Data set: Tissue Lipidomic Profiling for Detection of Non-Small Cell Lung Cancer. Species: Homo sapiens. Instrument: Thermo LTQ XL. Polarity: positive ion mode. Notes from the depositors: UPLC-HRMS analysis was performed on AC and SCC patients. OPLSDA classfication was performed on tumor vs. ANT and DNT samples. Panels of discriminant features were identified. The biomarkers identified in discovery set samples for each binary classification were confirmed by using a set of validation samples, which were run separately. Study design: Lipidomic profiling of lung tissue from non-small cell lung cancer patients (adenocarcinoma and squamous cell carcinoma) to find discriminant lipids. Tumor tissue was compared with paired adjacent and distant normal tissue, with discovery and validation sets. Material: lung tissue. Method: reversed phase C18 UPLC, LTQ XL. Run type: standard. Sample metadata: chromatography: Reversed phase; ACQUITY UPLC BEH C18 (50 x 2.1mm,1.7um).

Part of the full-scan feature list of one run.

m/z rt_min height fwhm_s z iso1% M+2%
246.2426 12.14 1.5e5 33 - - -
129.1023 12.16 2.3e5 748 - - -
100.0761 12.16 2.0e5 150 - - -
526.4309 12.16 1.8e5 9 - - -
740.6310 12.16 1.8e5 18 - - -
500.3006 12.16 1.6e5 27 - - -
420.2141 12.16 1.6e5 31 - - -
188.1280 12.16 1.5e5 53 - - -
308.2430 12.17 2.3e5 249 - - -
142.0862 12.17 2.2e5 86 - - -
256.2996 12.17 1.6e5 15 - - -
231.0839 12.19 1.9e5 73 - - -
227.1280 12.19 1.8e5 26 - - -
361.3656 12.19 1.5e5 33 - - -
268.2270 12.19 1.3e5 11 - - -
339.2893 12.21 1.7e5 21 - - -
502.3161 12.21 1.6e5 41 - - -
761.6090 12.21 1.5e5 18 - - -
170.0661 12.21 1.5e5 13 - - -
800.5193 12.21 1.3e5 11 - - -
143.1178 12.23 1.8e5 16 - - -
712.6076 12.23 1.8e5 39 - - -
341.3050 12.23 1.7e5 35 - - -
122.0602 12.23 1.7e5 7 - - -
139.0753 12.23 1.5e5 6 - - -
176.1069 12.23 1.4e5 13 - - -
500.3920 12.27 2.4e5 577 - - -
129.1387 12.27 2.2e5 66 - - -
150.0913 12.27 1.7e5 56 - - -
311.1640 12.27 1.5e5 12 - - -
331.3399 12.27 1.3e5 12 - - -
764.5732 12.29 2.3e5 82 - - -
323.0551 12.29 1.6e5 13 - - -
377.2180 12.29 1.5e5 7 - - -
229.1437 12.29 1.4e5 9 - - -
267.2317 12.29 1.3e5 8 - - -
466.3373 12.31 1.6e5 9 - - -
183.1128 12.31 1.5e5 14 - - -
328.2844 12.31 1.5e5 28 - - -
325.1127 12.31 1.5e5 18 - - -
410.3473 12.31 1.4e5 9 - - -
523.6005 12.31 1.4e5 9 - - -
186.1025 12.31 1.2e5 14 - - -
184.1332 12.33 2.4e5 28 - - -
146.0923 12.33 2.4e5 317 - - -
392.3133 12.33 1.8e5 38 - - -
570.4572 12.33 1.5e5 6 - - -
159.1015 12.35 1.9e5 13 - - -
160.0967 12.35 1.7e5 42 - - -
350.3263 12.35 1.3e5 9 - - -
565.5664 12.37 1.9e5 28 - - -
587.5466 12.37 1.8e5 14 - - -
123.0806 12.37 1.7e5 5 - - -
149.1073 12.37 1.4e5 12 - - -
240.2320 12.37 1.4e5 6 - - -
451.3220 12.39 1.8e5 36 - - -
121.0861 12.39 1.4e5 9 - - -
285.3345 12.39 1.4e5 16 - - -
437.1930 12.41 2.3e5 43 - - -
180.0866 12.41 1.5e5 21 - - -
133.1012 12.41 1.4e5 14 - - -
192.1130 12.41 1.4e5 12 - - -
152.1069 12.43 1.7e5 23 - - -
181.0971 12.43 1.5e5 16 - - -
202.1080 12.45 1.9e5 34 - - -
206.0457 12.45 1.8e5 56 - - -
121.1263 12.45 1.4e5 12 - - -
740.6312 12.45 1.4e5 12 - - -
278.2689 12.45 1.4e5 18 - - -
311.2215 12.47 1.9e5 70 - - -
300.2896 12.47 1.7e5 22 - - -
628.3752 12.49 2.1e5 9 - - -
176.1069 12.49 1.8e5 21 - - -
201.1131 12.49 1.6e5 33 - - -
313.3659 12.49 1.5e5 6 - - -
146.1175 12.49 1.5e5 14 - - -
165.1022 12.51 2.4e5 750 - - -
119.0898 12.51 2.0e5 58 - - -
173.0783 12.51 2.0e5 50 - - -
272.2582 12.51 1.8e5 33 - - -
135.0805 12.51 1.3e5 9 - - -
446.2537 12.51 1.2e5 11 - - -
179.0925 12.51 1.2e5 9 - - -
326.3052 12.55 2.2e5 14 - - -
135.1015 12.55 1.8e5 48 - - -
357.3556 12.55 1.6e5 29 - - -
737.5448 12.55 1.4e5 6 - - -
166.1226 12.55 1.3e5 14 - - -
410.3473 12.55 1.3e5 11 - - -
723.6584 12.55 1.2e5 16 - - -
488.3941 12.57 1.9e5 42 - - -
193.1223 12.57 1.5e5 21 - - -
172.0868 12.57 1.5e5 12 - - -
466.3376 12.57 1.4e5 6 - - -
101.0714 12.59 1.7e5 12 - - -
614.8864 12.61 2.1e5 18 - - -
170.0662 12.61 1.6e5 18 - - -
420.2141 12.61 1.6e5 20 - - -
202.1081 12.61 1.6e5 15 - - -
242.2113 12.61 1.3e5 16 - - -
132.1383 12.62 1.6e5 23 - - -
242.2840 12.62 1.6e5 25 - - -
392.2875 12.62 1.5e5 25 - - -
201.1484 12.62 1.4e5 7 - - -
167.0815 12.64 2.0e5 53 - - -
312.2530 12.64 1.6e5 7 - - -
146.0600 12.64 1.6e5 27 - - -
269.2474 12.64 1.3e5 14 - - -
458.2803 12.66 2.1e5 40 - - -
126.0663 12.66 1.9e5 83 - - -
354.3114 12.66 1.6e5 15 - - -
184.1696 12.66 1.5e5 18 - - -
283.1903 12.66 1.5e5 16 - - -
611.1847 12.66 1.5e5 21 - - -
158.0712 12.66 1.4e5 21 - - -
145.1083 12.66 1.4e5 14 - - -
179.1430 12.66 1.3e5 12 - - -
340.3769 12.66 1.2e5 11 - - -
317.1958 12.68 1.6e5 32 - - -
170.1538 12.70 1.7e5 34 - - -
145.0495 12.70 1.5e5 21 - - -
141.0909 12.72 2.2e5 287 - - -
150.1125 12.72 2.2e5 226 - - -
183.0804 12.72 2.0e5 104 - - -
297.2616 12.72 1.7e5 39 - - -
502.3163 12.72 1.5e5 20 - - -
154.0049 12.72 1.4e5 6 - - -
740.6295 12.72 1.3e5 9 - - -
281.2473 12.74 1.7e5 18 - - -
175.0865 12.74 1.3e5 21 - - -
753.6420 12.74 1.2e5 11 - - -
1069.7786 12.76 1.7e5 7 - - -
722.6475 12.76 1.7e5 16 - - -
156.0767 12.76 1.6e5 33 - - -
311.1641 12.76 1.3e5 9 - - -
555.1716 12.76 1.2e5 5 - - -
406.3515 12.78 2.1e5 7 - - -
113.0600 12.78 1.6e5 43 - - -
168.1018 12.78 1.6e5 27 - - -
726.4613 12.78 1.4e5 11 - - -
543.3427 12.78 1.4e5 21 - - -
570.8606 12.78 1.4e5 13 - - -
361.3657 12.78 1.2e5 18 - - -
592.8732 12.80 1.9e5 21 - - -
159.1015 12.80 1.8e5 33 - - -
152.1069 12.80 1.6e5 35 - - -
121.0762 12.80 1.5e5 27 - - -
114.0552 12.80 1.5e5 11 - - -
145.0760 12.80 1.4e5 20 - - -
183.1380 12.80 1.4e5 11 - - -
510.3245 12.80 1.2e5 11 - - -
153.0909 12.82 1.9e5 85 - - -
737.5446 12.82 1.5e5 5 - - -
172.0967 12.82 1.1e5 8 - - -
626.6351 12.84 3.3e5 39 - - -
754.6175 12.84 1.6e5 23 - - -
723.6586 12.84 1.4e5 7 - - -
598.5769 12.84 1.3e5 9 - - -
503.4417 12.84 1.3e5 7 - - -
278.2689 12.86 1.7e5 13 - - -
184.1332 12.86 1.6e5 26 - - -
277.2161 12.88 1.7e5 21 - - -
323.0552 12.88 1.7e5 42 - - -
129.0659 12.88 1.5e5 11 - - -
239.2004 12.90 1.1e5 11 - - -
164.1182 12.92 1.8e5 46 - - -
204.1131 12.92 1.7e5 11 - - -
374.3027 12.92 1.4e5 6 - - -
121.1270 12.92 1.3e5 28 - - -
614.8862 12.94 1.8e5 19 - - -
201.1485 12.94 1.6e5 23 - - -
294.2426 12.94 1.6e5 13 - - -
140.0706 12.94 1.5e5 19 - - -
611.1845 12.94 1.3e5 12 - - -
181.1083 12.96 1.5e5 33 - - -
283.1901 12.96 1.4e5 20 - - -
205.1082 12.96 1.3e5 19 - - -
451.3218 12.96 1.2e5 12 - - -
273.1671 12.98 1.8e5 16 - - -
149.1073 12.98 1.3e5 12 - - -
214.2528 13.00 1.6e5 13 - - -
353.2683 13.00 1.3e5 7 - - -
119.0857 13.00 1.2e5 11 - - -
163.0865 13.02 2.2e5 65 - - -
208.0392 13.02 1.9e5 50 - - -
114.0552 13.02 1.2e5 13 - - -
212.1181 13.04 1.6e5 11 - - -
183.1380 13.04 1.3e5 7 - - -
212.1644 13.06 2.0e5 76 - - -
152.1182 13.06 1.5e5 40 - - -
154.0862 13.06 1.5e5 20 - - -
146.1175 13.06 1.4e5 12 - - -
202.1080 13.08 1.6e5 14 - - -
146.0600 13.08 1.6e5 31 - - -
317.1957 13.08 1.5e5 13 - - -
101.0713 13.08 1.3e5 21 - - -
167.0927 13.08 1.2e5 19 - - -
269.2474 13.08 1.2e5 15 - - -
246.1012 13.09 1.8e5 19 - - -
570.8604 13.11 1.5e5 14 - - -
365.2772 13.13 2.4e5 33 - - -
437.1932 13.15 2.1e5 23 - - -
201.1132 13.15 1.7e5 6 - - -
237.1848 13.15 1.5e5 50 - - -
129.0660 13.15 1.4e5 12 - - -
486.3901 13.17 2.1e5 16 - - -
180.1019 13.17 1.8e5 73 - - -
183.1128 13.17 1.7e5 18 - - -
420.2144 13.17 1.6e5 14 - - -
297.2617 13.19 1.9e5 13 - - -
365.0818 13.19 1.2e5 6 - - -
195.1379 13.21 1.8e5 18 - - -
341.3052 13.21 1.7e5 18 - - -
123.0806 13.21 1.4e5 6 - - -
311.2215 13.23 1.9e5 28 - - -
1147.3261 13.25 4.0e5 15 1 95 71
1146.3246 13.25 3.3e5 13 - - -
272.2581 13.25 1.9e5 39 - - -
263.2368 13.25 1.6e5 9 - - -
555.1704 13.27 3.3e5 35 - - -
526.4309 13.27 3.0e5 21 - - -
504.3194 13.27 2.5e5 191 - - -
328.2845 13.27 2.2e5 6 - - -
510.3247 13.27 1.7e5 9 - - -
160.0968 13.27 1.6e5 18 - - -
379.3374 13.29 3.2e5 32 - - -
153.1385 13.29 2.6e5 261 - - -
394.3524 13.29 2.3e5 22 - - -
451.3218 13.29 2.3e5 13 - - -
374.3024 13.29 1.8e5 12 - - -
256.2269 13.29 1.7e5 88 - - -
135.1016 13.29 1.6e5 13 - - -
380.3369 13.31 2.6e5 45 - - -
392.3134 13.31 2.4e5 33 - - -
570.4573 13.31 2.2e5 28 - - -
284.1339 13.31 2.1e5 8 - - -
256.2997 13.31 2.0e5 25 - - -
141.0909 13.31 1.9e5 6 - - -
356.3157 13.33 3.3e5 20 - - -
332.3310 13.33 2.4e5 158 - - -
628.1939 13.33 2.1e5 13 - - -
285.3345 13.33 2.0e5 9 - - -
404.3132 13.35 3.4e5 33 - - -
444.4068 13.35 2.5e5 12 - - -
361.3656 13.35 2.3e5 39 - - -
340.3937 13.35 2.3e5 9 - - -
406.3011 13.35 2.2e5 14 - - -
313.3657 13.35 2.0e5 18 - - -
338.3205 13.37 3.8e5 21 - - -
360.3232 13.37 3.2e5 28 - - -
470.4397 13.37 3.0e5 27 - - -
173.0921 13.37 2.6e5 618 - - -
502.3160 13.37 2.3e5 19 - - -
314.3414 13.39 3.9e5 49 - - -
482.4047 13.39 3.3e5 29 - - -
187.1229 13.39 3.1e5 65 - - -
336.3104 13.39 2.9e5 14 - - -
452.3943 13.39 2.9e5 9 - - -
338.3630 13.39 2.8e5 13 - - -
471.4153 13.39 2.5e5 9 - - -
614.8867 13.39 2.5e5 7 - - -
253.0495 13.39 2.3e5 6 - - -
240.2319 13.39 2.3e5 12 - - -
172.1695 13.39 2.3e5 81 - - -
113.1076 13.39 1.9e5 86 - - -
184.0638 13.39 1.8e5 10 - - -
503.4415 13.41 4.0e5 22 - - -
195.1855 13.41 3.0e5 38 - - -
367.3763 13.41 3.0e5 10 - - -
338.3248 13.41 2.9e5 23 - - -
322.3186 13.41 2.4e5 15 - - -
410.3471 13.41 2.4e5 9 - - -
308.2431 13.41 2.2e5 9 - - -
382.3313 13.41 2.1e5 12 - - -
435.3636 13.41 2.1e5 13 - - -
485.2895 13.43 3.4e5 34 - - -
636.3980 13.43 3.2e5 30 2 70 -
445.4267 13.43 3.2e5 19 - - -
424.3007 13.43 3.2e5 35 - - -
395.1329 13.43 2.7e5 18 - - -
266.2478 13.43 2.2e5 5 - - -
664.6230 13.43 2.1e5 14 - - -
116.1072 13.45 2.7e5 124 - - -
512.4155 13.45 2.7e5 10 - - -
774.2523 13.45 2.2e5 12 - - -
566.5980 13.47 3.2e5 9 - - -
371.3153 13.47 2.7e5 16 - - -
399.2358 13.47 2.4e5 67 - - -
253.2160 13.47 2.4e5 19 - - -
466.5344 13.47 2.3e5 17 - - -
312.3259 13.47 2.3e5 33 - - -
246.1012 13.48 3.8e5 146 - - -
450.3573 13.48 2.9e5 18 - - -
683.6286 13.48 2.4e5 9 - - -
687.2008 13.50 3.7e5 50 - - -
592.8734 13.50 2.5e5 23 - - -
848.2707 13.50 2.4e5 12 - - -
728.5687 13.52 3.3e5 19 - - -
815.4905 13.52 3.1e5 15 - - -
414.2693 13.52 2.7e5 30 - - -
584.5612 13.52 2.4e5 13 - - -
746.5974 13.52 2.3e5 5 - - -
183.0805 13.52 2.1e5 14 - - -
547.4910 13.54 3.1e5 31 - - -
195.1856 13.54 2.9e5 6 - - -
383.0770 13.54 2.4e5 10 - - -
754.6470 13.54 2.1e5 6 - - -
173.0815 13.54 1.8e5 7 - - -
607.4695 13.56 4.0e5 66 - - -
771.6130 13.56 3.3e5 28 - - -
414.4302 13.58 3.8e5 29 - - -
741.6368 13.60 3.1e5 47 - - -
774.6182 13.60 2.3e5 9 - - -
640.6235 13.60 2.1e5 8 - - -
685.5487 13.62 3.7e5 42 - - -
338.2666 13.62 2.8e5 16 - - -
100.0761 13.62 2.8e5 9 - - -
121.0399 13.62 2.7e5 10 - - -
688.6195 13.62 2.7e5 5 - - -
751.5238 13.62 2.6e5 9 - - -
766.5802 13.64 3.9e5 30 - - -
734.5930 13.64 3.2e5 20 - - -
705.6144 13.64 3.1e5 42 - - -
222.1335 13.64 2.8e5 10 - - -
114.0664 13.64 2.6e5 5 - - -
703.4115 13.64 2.4e5 15 - - -
698.5915 13.66 3.3e5 15 - - -
338.3332 13.66 3.3e5 8 - - -
528.4982 13.66 3.2e5 19 - - -
812.5414 13.66 3.1e5 23 - - -
186.1125 13.66 3.0e5 21 - - -
556.5298 13.68 4.0e5 36 - - -
419.3152 13.68 3.9e5 36 - - -
782.6419 13.68 3.7e5 36 - - -
726.6223 13.68 3.5e5 7 - - -
258.2790 13.68 2.7e5 87 - - -
707.6288 13.68 2.7e5 44 - - -
607.3904 13.70 3.5e5 24 - - -
793.6074 13.70 3.4e5 36 - - -
774.2516 13.70 3.3e5 7 - - -
670.5578 13.70 3.3e5 48 - - -
266.2476 13.70 3.0e5 15 - - -
687.5132 13.70 3.0e5 6 - - -
240.2320 13.70 2.9e5 9 - - -
836.7073 13.70 2.7e5 7 - - -
597.5442 13.72 3.9e5 6 - - -
339.2893 13.72 3.4e5 73 - - -
314.2687 13.72 3.1e5 23 - - -
267.1953 13.72 3.1e5 53 - - -
1189.0350 13.74 3.7e5 26 - - -
647.5720 13.74 3.2e5 15 - - -
754.6490 13.74 3.0e5 34 - - -
788.5861 13.74 2.8e5 20 - - -
572.4494 13.74 2.5e5 14 - - -
551.5031 13.76 3.3e5 73 - - -
536.1652 13.76 3.1e5 9 - - -
512.5037 13.76 2.8e5 29 - - -
356.3157 13.76 2.4e5 41 - - -
1047.7954 13.78 3.8e5 44 - - -
138.0549 13.78 2.4e5 8 - - -
137.0961 13.78 2.3e5 29 - - -
540.5349 13.80 3.0e5 36 - - -
195.1379 13.80 2.6e5 15 - - -
584.5610 13.80 2.4e5 17 - - -
170.0661 13.80 2.4e5 31 - - -
300.2016 13.80 2.3e5 16 - - -
640.6232 13.80 1.9e5 9 - - -
293.2108 13.81 2.6e5 19 - - -
161.0822 13.81 2.4e5 9 - - -
788.5425 13.81 2.4e5 6 - - -
663.5123 13.81 2.3e5 12 - - -
151.0966 13.81 2.3e5 11 - - -
614.8869 13.81 2.1e5 12 - - -
131.1624 13.83 2.5e5 13 - - -
430.4083 13.83 2.3e5 7 - - -
173.0921 13.83 2.3e5 8 - - -
787.5355 13.83 2.0e5 11 - - -
727.4647 13.85 4.0e5 40 - - -
755.6214 13.85 4.0e5 36 - - -
731.6263 13.85 3.9e5 38 - - -
750.5200 13.85 3.7e5 17 - - -
662.6435 13.85 3.5e5 9 - - -
624.2360 13.85 3.5e5 51 - - -
123.0918 13.85 3.2e5 135 - - -
318.2403 13.85 3.0e5 131 - - -
504.3194 13.85 3.0e5 6 - - -
223.1691 13.85 2.9e5 8 - - -
702.6361 13.85 2.5e5 6 - - -
526.3327 13.87 3.0e5 74 - - -
750.6228 13.89 3.6e5 37 - - -
848.2718 13.89 3.1e5 8 - - -
745.6417 13.89 2.9e5 34 - - -
438.3786 13.89 2.6e5 14 - - -
155.1178 13.89 2.4e5 15 - - -
788.6268 13.91 3.7e5 42 - - -
738.5495 13.91 3.7e5 36 - - -
679.5970 13.91 3.4e5 22 - - -
209.1535 13.91 2.8e5 13 - - -
121.1180 13.91 2.7e5 37 - - -
110.0716 13.91 2.5e5 8 - - -
